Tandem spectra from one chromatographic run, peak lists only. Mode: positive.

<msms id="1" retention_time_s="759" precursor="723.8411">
<Mz>685.433 148.997 467.309 686.447 438.288 409.263 597.486 598.487 679.465 496.329 687.435 389.247 721.483 409.772 563.377 447.299 721.164 467.809</Mz>
<I>100 37 23 19 17 17 17 15 12 11 11 10 10 9 9 8 8 8</I>
</msms>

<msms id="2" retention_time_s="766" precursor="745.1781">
<Mz>745.177 409.263 380.242 301.207</Mz>
<I>100 4 4 3</I>
</msms>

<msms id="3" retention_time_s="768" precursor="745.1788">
<Mz>745.178 467.312</Mz>
<I>100 4</I>
</msms>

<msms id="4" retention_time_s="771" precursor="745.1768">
<Mz>745.178 438.289 525.349 621.418</Mz>
<I>100 2 2 1</I>
</msms>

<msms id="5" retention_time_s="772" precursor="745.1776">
<Mz>745.178 148.995 467.309 743.457</Mz>
<I>100 1 1 1</I>
</msms>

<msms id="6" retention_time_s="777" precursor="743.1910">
<Mz>409.270 525.349 467.306 438.291 447.298 380.750 215.144 99.079 554.382</Mz>
<I>100 80 64 63 60 56 52 52 51</I>
</msms>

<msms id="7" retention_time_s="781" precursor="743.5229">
<Mz>409.273 525.346 438.289 496.333 554.379 233.174 380.241 447.296</Mz>
<I>100 94 87 69 69 59 58 58</I>
</msms>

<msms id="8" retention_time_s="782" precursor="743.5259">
<Mz>438.280 525.346 496.329 467.319 738.503 447.286 554.363 496.831 613.418</Mz>
<I>100 78 67 67 62 59 56 55 51</I>
</msms>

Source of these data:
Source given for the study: food metagenome
MS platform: maXis
Preparation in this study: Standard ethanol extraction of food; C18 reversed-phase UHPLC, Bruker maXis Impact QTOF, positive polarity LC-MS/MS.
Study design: Untargeted LC-MS/MS profiling of many fruit, vegetable and mixed food items from the Global FoodOmics project, each extracted with ethanol. The design is a catalogue of different foods, with blanks and standard mixes.
Extract: ethanol
Material: Nutrition_bar_or_meal_replacement_bar_NFS
Method: C18 UHPLC, positive mode, maXis Impact
Data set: GFOP - Food - plate26 fruit/veg mixed
